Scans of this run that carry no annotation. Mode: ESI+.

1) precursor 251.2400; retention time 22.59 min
Ion m/z, int
109.0527, 7
123.0628, 12
137.0431, 7
154.0791, 20
167.0877, 21
191.1634, 6
193.1147, 7
194.1427, 8
233.1683, 100
234.1566, 10

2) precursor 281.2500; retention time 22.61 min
Ion m/z, int
151.1458, 11
165.1810, 11
169.1205, 10
197.1645, 15
207.1936, 22
221.2130, 14
235.2248, 57
245.2152, 18
263.2519, 100
264.2181, 17

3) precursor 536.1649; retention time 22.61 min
Ion m/z, int
149.0446, 61
167.0552, 22
184.0730, 17
221.0841, 12
223.0632, 9
281.0507, 60
299.0612, 100
344.9760, 34
359.0280, 15
415.0358, 18

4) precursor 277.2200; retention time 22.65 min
Ion m/z, int
111.1202, 17
137.0685, 14
149.1293, 25
151.0610, 15
161.0893, 16
163.0935, 13
165.1072, 23
193.2008, 19
203.1092, 100
259.2217, 79

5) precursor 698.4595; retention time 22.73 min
Ion m/z, int
621.5710, 5
639.4380, 6
640.5024, 5
648.5529, 19
649.5071, 98
663.6220, 7
664.5505, 100
666.4704, 39
680.4404, 9
681.5359, 12

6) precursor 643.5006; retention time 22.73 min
Ion m/z, int
377.2520, 4
378.2603, 2
445.3152, 29
475.3126, 5
489.3776, 10
501.3782, 3
531.3755, 50
557.4401, 17
613.4923, 2
643.5001, 100

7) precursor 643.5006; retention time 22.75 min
Ion m/z, int
378.3130, 4
445.4351, 12
475.3633, 5
489.4730, 4
501.4012, 5
531.4197, 100
557.4987, 21
613.6862, 7
625.5888, 6
626.6201, 5

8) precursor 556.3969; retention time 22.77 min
Ion m/z, int
199.2022, 21
283.2626, 51
371.3427, 30
415.4037, 10
496.3495, 21
498.3442, 16
510.3479, 12
513.3470, 99
538.4495, 38
539.4738, 100

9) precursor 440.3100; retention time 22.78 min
Ion m/z, int
140.1429, 7
266.2838, 65
267.2870, 41
268.2906, 100
284.2944, 25
285.2978, 14
286.3006, 44
366.2663, 17
422.2926, 36
440.3041, 29

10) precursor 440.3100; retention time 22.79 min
Ion m/z, int
284.3061, 6
285.3080, 6
286.2671, 14
397.2746, 7
420.3437, 4
421.3517, 11
422.3162, 100
423.3004, 6

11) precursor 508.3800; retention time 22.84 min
Ion m/z, int
104.1123, 76
184.1567, 6
367.3169, 100
396.3968, 6
421.2888, 32
431.4462, 6
448.3937, 7
449.2741, 8
490.3511, 56
491.3934, 43

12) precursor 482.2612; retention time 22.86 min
Ion m/z, int
104.1068, 38
133.0858, 2
167.9793, 48
184.0729, 7
421.2081, 100
439.2185, 5
482.2610, 63

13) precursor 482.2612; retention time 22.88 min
Ion m/z, int
104.0531, 4
167.9478, 9
283.2187, 3
421.2266, 100
422.2175, 5
463.4243, 3
464.3885, 7
465.3617, 20

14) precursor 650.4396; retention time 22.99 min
Ion m/z, int
184.0200, 75
184.7811, 2
307.2205, 30
631.8369, 2
632.6044, 9
633.5071, 100

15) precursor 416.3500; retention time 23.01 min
Ion m/z, int
177.0113, 21
297.2675, 100
356.2567, 6
360.2893, 7
361.2558, 11
380.3467, 8
381.3348, 8
397.4148, 8
398.3817, 48
399.2573, 49

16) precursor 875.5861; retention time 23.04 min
Ion m/z, int
438.2625, 100
690.6622, 12
754.6456, 7
791.0251, 10
801.5725, 6
814.4943, 5
815.5060, 13
841.3529, 5
857.5364, 31
858.6823, 12

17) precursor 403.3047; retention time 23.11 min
Ion m/z, int
171.1091, 80
244.2607, 16
283.2271, 29
284.2817, 10
329.1420, 43
343.2229, 23
347.1957, 10
358.7870, 8
385.3637, 100
386.3252, 13

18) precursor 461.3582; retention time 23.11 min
Ion m/z, int
145.9973, 5
176.9914, 7
350.2653, 5
373.3409, 5
374.3465, 9
401.2418, 6
418.2411, 9
419.2486, 100
444.3452, 7
444.3934, 9

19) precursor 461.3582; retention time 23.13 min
Ion m/z, int
377.1693, 6
401.2886, 12
405.3423, 6
406.2056, 6
417.4191, 13
419.3583, 27
427.3105, 9
444.4843, 55
445.2048, 100
453.7691, 8

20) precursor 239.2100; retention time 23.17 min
Ion m/z, int
124.1607, 18
138.1338, 13
139.1357, 10
164.1714, 9
166.1610, 6
167.1718, 11
182.1772, 35
196.2168, 13
221.2018, 100
222.1970, 29

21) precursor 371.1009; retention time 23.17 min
Ion m/z, int
116.9678, 22
118.9835, 2
159.0143, 3
192.8969, 3
195.0356, 100
268.9496, 8
285.0090, 28
310.9962, 7
329.0068, 5
355.0695, 14

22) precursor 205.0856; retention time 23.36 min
Ion m/z, int
105.0965, 8
109.1263, 11
135.1628, 29
147.0154, 3
149.0549, 62
163.1218, 29
163.8822, 8
174.9855, 3
187.2377, 51
188.1961, 100

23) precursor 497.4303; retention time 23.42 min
Ion m/z, int
283.1344, 29
284.1587, 33
423.4256, 2
437.2998, 7
439.4749, 4
441.2239, 3
461.2715, 3
479.4424, 31
480.3912, 100
480.9916, 5

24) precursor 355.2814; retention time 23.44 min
Ion m/z, int
102.9912, 39
104.0326, 15
175.0508, 32
176.0255, 24
263.2798, 14
267.1310, 15
295.2026, 16
299.1869, 22
337.2635, 100
338.2283, 45

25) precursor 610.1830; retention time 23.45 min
Ion m/z, int
149.0446, 18
221.0841, 27
239.0945, 16
281.0507, 13
285.0091, 30
299.0612, 22
355.0695, 100
400.9838, 9
415.0354, 10
418.9946, 8

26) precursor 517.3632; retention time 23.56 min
Ion m/z, int
443.3223, 11
456.2240, 36
457.2990, 20
459.3910, 11
461.3820, 6
475.2925, 6
481.3580, 15
489.4351, 6
499.3947, 100
500.3376, 29

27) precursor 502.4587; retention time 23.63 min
Ion m/z, int
140.1547, 6
251.1751, 2
363.3489, 43
389.4030, 8
390.3520, 100
390.9676, 7
441.2571, 4
459.3570, 3
485.3776, 3

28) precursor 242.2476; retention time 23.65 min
Ion m/z, int
85.1165, 13
128.0927, 28
142.1095, 14
182.0877, 39
184.1172, 25
196.0854, 11
200.1985, 82
206.2074, 17
224.1206, 100
225.1048, 36

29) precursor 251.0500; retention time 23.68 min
Ion m/z, int
124.1496, 13
149.1592, 11
154.0990, 69
179.1593, 12
181.1230, 10
193.2477, 16
194.2123, 16
209.1543, 11
233.1771, 100
234.1725, 17

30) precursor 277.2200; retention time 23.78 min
Ion m/z, int
146.1010, 19
149.0985, 18
151.0623, 62
165.0515, 52
175.0748, 57
203.1195, 22
207.1425, 16
220.2552, 19
221.2393, 16
259.1526, 100

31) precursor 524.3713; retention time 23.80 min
Ion m/z, int
184.1002, 92
367.4200, 3
385.3911, 5
403.3729, 4
432.3191, 6
435.4145, 3
463.3398, 6
506.4326, 100
507.3186, 15

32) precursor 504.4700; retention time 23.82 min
Ion m/z, int
140.0792, 4
141.0052, 4
363.2339, 12
364.3163, 31
365.3096, 14
390.3538, 32
391.3288, 100
392.3341, 36
486.4216, 8
487.4337, 5

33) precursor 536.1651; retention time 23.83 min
Ion m/z, int
149.0448, 61
167.0553, 21
221.0842, 11
223.0634, 7
225.0428, 8
281.0509, 56
299.0615, 100
344.9764, 33
359.0283, 14
415.0363, 16

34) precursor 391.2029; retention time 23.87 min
Ion m/z, int
109.1255, 4
113.1373, 7
149.0072, 20
167.0458, 4
251.0086, 100
251.8571, 4
261.1725, 5
279.2036, 24
373.3008, 27
374.2495, 4

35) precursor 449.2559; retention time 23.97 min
Ion m/z, int
294.2670, 13
337.2931, 30
389.2583, 8
391.3468, 23
403.3533, 8
413.3372, 16
417.2140, 7
421.3921, 6
431.3704, 100
432.3323, 11

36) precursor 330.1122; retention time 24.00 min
Ion m/z, int
245.0943, 21
267.3177, 14
268.3217, 36
270.2420, 14
272.1569, 13
274.2553, 9
285.8576, 10
294.1753, 8
312.2394, 100
313.2578, 31

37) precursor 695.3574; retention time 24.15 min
Ion m/z, int
337.0547, 18
576.6475, 23
595.4909, 17
634.6898, 26
635.5632, 17
637.0985, 22
676.4898, 18
677.4939, 100
678.5055, 50
686.4680, 18

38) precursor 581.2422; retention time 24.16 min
Ion m/z, int
147.1169, 6
239.0469, 6
295.1097, 3
337.0240, 29
393.0863, 47
394.0901, 3
469.1183, 20
525.1807, 86
526.1844, 12
581.2430, 100

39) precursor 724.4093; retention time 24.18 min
Ion m/z, int
625.5612, 21
626.6292, 24
637.4689, 61
638.5385, 25
665.5179, 21
675.5088, 27
689.6312, 20
705.7241, 41
706.5198, 100
707.5739, 32

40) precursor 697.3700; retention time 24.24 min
Ion m/z, int
102.1279, 12
184.0729, 7
283.2645, 7
361.9720, 4
393.0812, 7
483.8854, 4
525.1754, 27
581.2422, 100
637.3019, 25
659.2955, 7

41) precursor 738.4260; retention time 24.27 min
Ion m/z, int
100.1119, 100
101.1153, 24
102.0910, 19
115.0269, 5
184.0719, 7
289.9821, 6
307.2594, 5
441.6744, 5
550.0942, 7
576.3003, 11

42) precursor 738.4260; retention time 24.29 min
Ion m/z, int
289.2562, 21
505.2804, 13
576.4716, 20
637.5397, 24
638.4949, 35
639.3903, 59
650.7124, 17
680.5338, 14
720.5548, 64
721.6650, 100

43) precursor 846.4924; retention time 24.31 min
Ion m/z, int
659.4319, 19
660.5430, 15
661.7871, 100
761.5332, 20
786.5554, 32
787.4841, 12
788.5282, 13
811.4889, 13
828.6069, 41
829.6021, 49

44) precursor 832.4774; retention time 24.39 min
Ion m/z, int
196.2097, 34
281.1702, 27
355.1462, 100
647.6881, 31
659.3037, 70
745.6702, 79
772.4956, 53
774.7391, 27
814.8361, 100
815.7432, 23

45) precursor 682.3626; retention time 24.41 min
Ion m/z, int
594.4564, 24
595.4906, 19
624.5799, 4
637.3594, 100
639.4913, 3
664.5486, 9
665.4612, 2

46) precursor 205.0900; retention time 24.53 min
Ion m/z, int
105.1098, 11
109.0905, 16
121.1600, 12
134.0935, 27
135.1017, 58
143.1709, 11
149.0474, 92
162.9617, 42
187.1976, 60
188.1692, 100

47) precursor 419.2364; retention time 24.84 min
Ion m/z, int
117.0823, 33
181.0894, 3
193.0949, 17
219.1459, 7
221.1168, 45
297.1785, 100
297.7817, 9
323.1988, 3
341.2516, 2
401.3635, 6

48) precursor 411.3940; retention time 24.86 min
Ion m/z, int
217.1046, 13
299.2063, 11
351.3850, 18
355.3423, 17
365.3225, 15
369.2878, 19
375.3586, 11
392.7084, 9
393.3477, 100
394.3209, 17

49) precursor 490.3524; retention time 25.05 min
Ion m/z, int
347.1193, 19
434.2272, 4
472.4937, 11
473.3649, 100

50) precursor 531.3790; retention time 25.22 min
Ion m/z, int
377.3665, 19
419.3528, 100
471.4032, 8
473.3733, 16
475.3743, 15
487.5502, 7
488.3575, 36
495.3953, 6
513.4201, 40
514.4274, 10

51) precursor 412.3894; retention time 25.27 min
Ion m/z, int
231.2661, 14
273.0916, 21
335.2489, 39
350.3848, 56
353.3126, 37
354.3610, 15
357.2654, 21
367.2656, 60
395.3496, 100
396.4361, 16

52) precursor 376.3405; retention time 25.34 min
Ion m/z, int
83.1187, 12
95.0682, 5
97.1291, 4
111.1461, 5
113.0296, 26
131.0145, 80
191.1759, 4
358.3362, 8
359.3600, 5
376.3389, 100

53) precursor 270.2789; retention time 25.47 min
Ion m/z, int
158.2034, 32
210.1714, 35
212.1650, 13
214.2288, 15
228.2883, 43
234.2898, 21
235.2844, 8
238.2355, 11
252.2420, 100
253.3207, 50

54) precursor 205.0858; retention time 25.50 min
Ion m/z, int
104.1219, 9
107.1086, 17
135.1026, 69
147.0202, 8
149.0647, 100
163.1777, 37
164.2002, 11
177.1210, 14
187.1316, 54
188.1553, 7

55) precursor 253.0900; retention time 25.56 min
Ion m/z, int
138.1000, 59
140.1374, 18
153.1434, 26
178.1886, 17
180.2094, 87
181.2100, 31
195.1312, 31
196.1903, 68
235.2037, 100
236.1963, 39

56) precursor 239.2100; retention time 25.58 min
Ion m/z, int
124.1249, 14
138.1212, 13
139.1642, 12
164.1487, 8
166.1955, 11
167.1584, 9
182.1826, 37
196.1647, 14
221.1971, 100
222.1587, 32

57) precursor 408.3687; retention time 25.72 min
Ion m/z, int
281.2994, 3
287.3236, 2
348.3159, 4
349.1633, 3
350.3306, 4
351.2952, 2
372.2780, 4
373.2815, 4
390.3340, 40
391.3607, 100

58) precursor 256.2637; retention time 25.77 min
Ion m/z, int
195.1447, 10
196.1196, 23
211.2260, 9
212.1513, 8
214.1435, 8
220.2584, 9
221.2402, 26
238.2430, 49
239.1625, 41
256.2600, 100

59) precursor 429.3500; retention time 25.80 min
Ion m/z, int
311.3065, 30
312.3055, 27
327.2367, 24
341.0450, 54
369.2259, 12
370.3438, 9
371.2304, 11
373.3259, 32
411.3900, 34
412.3811, 100

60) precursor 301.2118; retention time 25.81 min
Ion m/z, int
121.1014, 1
133.1010, 1
147.1165, 1
161.1322, 1
175.1483, 1
240.2320, 1
270.2789, 1
271.2818, 1
283.3193, 1
301.2114, 100

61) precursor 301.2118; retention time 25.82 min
Ion m/z, int
189.0949, 15
203.1592, 12
217.1993, 12
245.0144, 20
255.2178, 15
270.2871, 26
271.2960, 12
282.3015, 36
283.3349, 100
284.3051, 12

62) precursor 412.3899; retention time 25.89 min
Ion m/z, int
217.0099, 10
218.0339, 7
352.3035, 7
354.3953, 10
356.3566, 17
371.2373, 21
376.3795, 4
393.3857, 9
394.3597, 100
395.2986, 22

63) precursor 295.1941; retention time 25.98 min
Ion m/z, int
125.0032, 11
151.1465, 11
181.2213, 15
238.2404, 48
239.2698, 9
249.2683, 12
259.2944, 14
263.2804, 15
277.2522, 100
278.3064, 25

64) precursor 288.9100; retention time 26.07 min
Ion m/z, int
135.0721, 8
163.1826, 8
165.1169, 8
191.1679, 27
205.2609, 19
233.1860, 8
261.3127, 11
270.2275, 34
271.2292, 100
272.1393, 10

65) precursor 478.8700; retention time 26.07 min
Ion m/z, int
167.9933, 58
254.1719, 18
304.9043, 14
306.3148, 20
322.9142, 25
324.3254, 12
360.8386, 34
366.2964, 14
419.8517, 100
460.2328, 10

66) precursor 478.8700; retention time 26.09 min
Ion m/z, int
363.2648, 6
366.3139, 17
419.4241, 17
420.3549, 10
421.2787, 9
423.3734, 5
443.3078, 11
460.3558, 83
461.3904, 100
462.3817, 12

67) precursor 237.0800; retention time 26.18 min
Ion m/z, int
116.9679, 82
134.9784, 10
152.9889, 3
195.0358, 100
237.0833, 6

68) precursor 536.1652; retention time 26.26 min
Ion m/z, int
149.0445, 45
167.0550, 19
221.0839, 10
223.0629, 9
281.0505, 57
299.0610, 100
344.9758, 22
359.0278, 15
395.3148, 7
415.0356, 44

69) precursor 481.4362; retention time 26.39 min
Ion m/z, int
393.3504, 6
407.2204, 7
421.4421, 21
423.3234, 13
435.4337, 8
445.4127, 10
463.3904, 100
464.2720, 24
473.0035, 6
481.4404, 47

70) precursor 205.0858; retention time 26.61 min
Ion m/z, int
109.0960, 15
111.1353, 11
130.1466, 7
147.1211, 17
149.1564, 100
162.1244, 7
163.1587, 56
164.0233, 9
187.1250, 40
188.1786, 42

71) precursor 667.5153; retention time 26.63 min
Ion m/z, int
184.0745, 7
311.2980, 6
338.0008, 5
376.2605, 7
440.2896, 7
496.3520, 77
524.3442, 21
543.3991, 17
580.4097, 100
650.3464, 4

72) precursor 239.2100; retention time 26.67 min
Ion m/z, int
124.0966, 15
138.0901, 10
139.0641, 12
164.1294, 8
166.1294, 9
167.2017, 10
182.1622, 36
196.1489, 18
221.1760, 100
222.1582, 31

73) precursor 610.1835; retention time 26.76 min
Ion m/z, int
149.0446, 16
221.0840, 26
239.0945, 16
281.0504, 12
285.0089, 29
299.0609, 21
355.0693, 100
400.9837, 10
415.0359, 9
418.9943, 8

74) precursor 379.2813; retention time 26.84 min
Ion m/z, int
319.2845, 5
321.3610, 9
323.3284, 19
333.3220, 10
334.3201, 11
335.3118, 7
337.2834, 6
343.3707, 12
361.3177, 100
362.2880, 15

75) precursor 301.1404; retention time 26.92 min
Ion m/z, int
149.0797, 21
177.1682, 21
231.2074, 27
245.2578, 47
255.2618, 16
257.1779, 29
263.8321, 26
282.3330, 17
283.3149, 100
284.1756, 21

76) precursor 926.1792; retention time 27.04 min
Ion m/z, int
93.0695, 3
97.0647, 2
107.0852, 2
149.1321, 26
159.1165, 5
167.1426, 13
177.1275, 3
340.0038, 100
570.1575, 6

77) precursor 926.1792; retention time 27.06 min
Ion m/z, int
340.0083, 9
552.1754, 100
552.8943, 2
570.1436, 12
841.6191, 3
909.0773, 12

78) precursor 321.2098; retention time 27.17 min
Ion m/z, int
109.1018, 9
123.0884, 12
151.1446, 19
195.1852, 8
237.2196, 14
263.2394, 8
265.2805, 8
275.2649, 8
303.2143, 100
321.2083, 38

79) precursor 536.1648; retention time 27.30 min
Ion m/z, int
149.0447, 49
167.0551, 19
221.0842, 10
223.0633, 11
281.0507, 56
299.0613, 100
341.0173, 7
344.9762, 22
359.0278, 15
415.0359, 44

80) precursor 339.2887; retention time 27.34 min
Ion m/z, int
95.0854, 40
97.1011, 32
109.1010, 36
111.1167, 17
121.1010, 29
123.1167, 20
135.1165, 26
149.1323, 19
265.2522, 24
339.2936, 100

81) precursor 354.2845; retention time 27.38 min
Ion m/z, int
103.0063, 100
175.0432, 76
294.2319, 7
295.2366, 3
312.1974, 3
318.2872, 5
326.3240, 36
335.3288, 8
336.3064, 58
337.2072, 48

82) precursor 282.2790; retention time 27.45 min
Ion m/z, int
150.9508, 4
184.1216, 8
198.1402, 5
212.1492, 9
222.1467, 4
225.2621, 4
226.2131, 6
247.1959, 58
264.1422, 18
265.2117, 100

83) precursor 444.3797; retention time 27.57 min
Ion m/z, int
177.0704, 9
311.2611, 73
323.1854, 9
325.3784, 10
384.2514, 12
386.3617, 23
388.3293, 9
409.3759, 10
426.3109, 100
427.3014, 61

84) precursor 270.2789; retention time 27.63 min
Ion m/z, int
124.1106, 11
158.1398, 10
184.2000, 8
210.1043, 20
212.1497, 11
228.2027, 100
234.2540, 17
235.1927, 6
252.1609, 74
253.1747, 26

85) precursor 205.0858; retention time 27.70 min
Ion m/z, int
121.0653, 17
135.0519, 100
145.1361, 13
147.0130, 9
149.1273, 50
163.0950, 41
164.1376, 12
177.1696, 14
187.1569, 27
188.1901, 25

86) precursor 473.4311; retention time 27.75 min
Ion m/z, int
123.0104, 7
244.2038, 13
353.2621, 8
413.3712, 14
415.3989, 13
417.2771, 45
427.3889, 12
437.5248, 8
455.3952, 100
456.3594, 43

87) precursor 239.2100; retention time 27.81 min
Ion m/z, int
124.1065, 15
138.1100, 11
139.0737, 10
164.1361, 6
166.2005, 7
167.1917, 9
182.1625, 28
196.1672, 14
221.2035, 100
222.2241, 27

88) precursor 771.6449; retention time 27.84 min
Ion m/z, int
465.3494, 28
630.5615, 28
631.6179, 23
653.2935, 24
686.1290, 29
710.4243, 38
711.3296, 31
753.7742, 100
754.6350, 67
762.5217, 32

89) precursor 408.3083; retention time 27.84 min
Ion m/z, int
94.0262, 16
164.1045, 14
178.1196, 16
206.1511, 14
221.1747, 17
248.1617, 33
249.1654, 22
250.1774, 100
266.1721, 69
267.1752, 46

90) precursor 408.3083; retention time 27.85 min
Ion m/z, int
220.1846, 17
221.1663, 87
222.1781, 22
249.1704, 31
250.1885, 100
266.1624, 70
334.3504, 7
362.3366, 66
391.3202, 8
406.3382, 21

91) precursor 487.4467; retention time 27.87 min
Ion m/z, int
102.0865, 5
175.0894, 4
198.1259, 7
226.1874, 6
228.1409, 10
390.4616, 4
427.2787, 7
445.2845, 100
469.3967, 10
470.3496, 12

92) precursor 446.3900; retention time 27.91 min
Ion m/z, int
244.1156, 9
245.1015, 11
342.1018, 6
386.3350, 4
390.3106, 6
410.3651, 4
411.3182, 6
428.3545, 38
429.2563, 44
430.1029, 100

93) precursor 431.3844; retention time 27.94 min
Ion m/z, int
163.0722, 8
173.0529, 23
191.0829, 6
198.1642, 5
209.1511, 10
226.0987, 6
228.1465, 17
244.0552, 100
312.2431, 5
413.2529, 10

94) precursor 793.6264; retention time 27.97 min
Ion m/z, int
425.1096, 11
591.5660, 13
601.4440, 11
621.5291, 13
749.3807, 15
758.1331, 14
763.4692, 10
775.6100, 42
776.5681, 24
793.6205, 100

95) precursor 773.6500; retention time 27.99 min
Ion m/z, int
661.4832, 19
688.4695, 16
689.2571, 18
711.3068, 18
713.4473, 41
714.6364, 17
715.4435, 29
730.8612, 16
755.6057, 100
756.6062, 59

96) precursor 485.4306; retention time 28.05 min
Ion m/z, int
100.0731, 68
163.2013, 18
173.1411, 32
244.1048, 100
298.3148, 45
326.3410, 21
425.2049, 23
449.5110, 23
467.3923, 85
468.4314, 26

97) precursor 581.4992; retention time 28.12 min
Ion m/z, int
195.0719, 23
196.1673, 14
497.3824, 83
521.1854, 27
523.3979, 13
525.2625, 34
526.2699, 14
563.4575, 100
564.3767, 38
572.4152, 16

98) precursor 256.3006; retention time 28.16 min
Ion m/z, int
195.1608, 5
196.2063, 66
198.2183, 8
199.0351, 6
210.1118, 18
212.1643, 9
214.2526, 26
220.2660, 17
238.2654, 100
239.1550, 88

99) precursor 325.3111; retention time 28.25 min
Ion m/z, int
95.0854, 22
97.1010, 15
109.1010, 26
111.1166, 11
121.1010, 11
123.1165, 28
129.0907, 11
135.1165, 12
137.1322, 14
325.3074, 100

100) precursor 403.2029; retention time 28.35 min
Ion m/z, int
283.2410, 2
291.0540, 5
329.0887, 4
347.1181, 100
347.9590, 4
384.4194, 3
385.3058, 11
386.2789, 2

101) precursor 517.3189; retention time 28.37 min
Ion m/z, int
321.2472, 53
323.1658, 95
377.2808, 17
391.2777, 21
457.2743, 20
459.3233, 14
481.3682, 16
498.5646, 15
499.4513, 100
500.3868, 19

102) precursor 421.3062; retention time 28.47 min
Ion m/z, int
333.1743, 6
358.3918, 6
361.2619, 12
363.1494, 8
375.3705, 11
380.2570, 9
385.2289, 17
403.3455, 100
404.2855, 17
421.3079, 18

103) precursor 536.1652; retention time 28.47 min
Ion m/z, int
149.0445, 63
167.0550, 23
221.0838, 11
223.0629, 9
225.0422, 8
281.0504, 58
299.0610, 100
344.9757, 34
359.0277, 14
415.0354, 19

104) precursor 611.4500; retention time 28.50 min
Ion m/z, int
149.0445, 12
221.0840, 24
222.0844, 11
239.0945, 12
285.0090, 14
299.0615, 14
300.0616, 13
355.0693, 73
356.0694, 100
416.0360, 12

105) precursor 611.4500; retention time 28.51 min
Ion m/z, int
221.0785, 3
281.0457, 4
282.1106, 5
355.0923, 47
356.0852, 71
357.0952, 24
372.2065, 3
578.1190, 6
593.3911, 10
594.5148, 100

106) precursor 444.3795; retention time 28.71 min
Ion m/z, int
311.3594, 30
318.1980, 23
325.2848, 35
359.1741, 12
371.2626, 17
384.3598, 14
388.3048, 14
409.4261, 14
426.3277, 100
427.2603, 71

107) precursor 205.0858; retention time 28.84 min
Ion m/z, int
104.1102, 12
105.1404, 15
121.1233, 23
135.1563, 46
145.1307, 15
147.1021, 15
149.0815, 100
163.1014, 57
164.0674, 18
187.1957, 72

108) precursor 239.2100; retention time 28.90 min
Ion m/z, int
124.0810, 16
138.0853, 10
139.1011, 12
164.0973, 10
166.1310, 7
178.0887, 5
182.1340, 37
196.1517, 18
221.1914, 100
222.1637, 29

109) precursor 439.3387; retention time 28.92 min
Ion m/z, int
267.2429, 7
281.2132, 7
323.2989, 8
354.3475, 8
379.3695, 16
383.3624, 26
393.4384, 8
397.2514, 10
421.3390, 100
422.3532, 31

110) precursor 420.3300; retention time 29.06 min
Ion m/z, int
229.2157, 4
276.1498, 3
285.1967, 32
347.3367, 6
360.2866, 4
364.3468, 3
384.2590, 2
385.3729, 3
402.4362, 33
403.2951, 100

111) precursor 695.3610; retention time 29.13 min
Ion m/z, int
593.4432, 60
594.4661, 53
595.5551, 19
610.2846, 21
635.1778, 31
637.3342, 29
639.5065, 100
651.9639, 17
677.3383, 98
678.4865, 17

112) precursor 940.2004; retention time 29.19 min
Ion m/z, int
340.0789, 7
566.1874, 100
584.1768, 5
679.5570, 4
852.6047, 3
854.7922, 7
855.6040, 8
880.6494, 3
921.8441, 7
922.9531, 15

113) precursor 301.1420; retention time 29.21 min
Ion m/z, int
171.1247, 4
203.2096, 4
238.2575, 16
239.2499, 60
240.2773, 4
245.2766, 3
259.2300, 5
273.2977, 3
283.3078, 100
284.1943, 7

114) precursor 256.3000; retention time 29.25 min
Ion m/z, int
97.0804, 5
111.0810, 5
123.0851, 4
137.1571, 4
157.0814, 5
179.1470, 4
203.1751, 44
221.1917, 99
238.2224, 22
239.1985, 100

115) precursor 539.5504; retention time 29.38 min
Ion m/z, int
149.0445, 46
270.2784, 100
282.0504, 26
283.0472, 36
299.0612, 27
300.0611, 50
301.0581, 47
302.0596, 38
418.0336, 47
479.8652, 27

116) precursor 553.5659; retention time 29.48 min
Ion m/z, int
284.2986, 70
461.3775, 20
468.1552, 12
469.3170, 11
493.2681, 31
494.4167, 15
495.3176, 28
517.4727, 11
535.4783, 100
536.4008, 40

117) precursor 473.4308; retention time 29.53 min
Ion m/z, int
95.0852, 52
97.1008, 53
109.1010, 100
123.0793, 71
123.1161, 42
195.1388, 46
237.1479, 39
361.1594, 50
415.2750, 42
417.2193, 93

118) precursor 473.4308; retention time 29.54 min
Ion m/z, int
228.1972, 11
237.2122, 16
244.2168, 15
347.2452, 10
389.3616, 9
413.3000, 11
415.3217, 12
417.3231, 23
455.3426, 100
456.3326, 45

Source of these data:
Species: Homo sapiens
Instrument: LTQ Orbitrap Velos
Study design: Primary human airway epithelial cells were infected with icMERS-CoV or mock-infected and collected over a time course (0 to 48 h) for lipidomics. The design allows comparison of infected versus mock cells at matched time points.
Treatment: icMERS-CoV infection
Method: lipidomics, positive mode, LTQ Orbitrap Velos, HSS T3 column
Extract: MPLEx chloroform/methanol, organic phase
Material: primary human airway epithelial cells
Time: 0 h
Study: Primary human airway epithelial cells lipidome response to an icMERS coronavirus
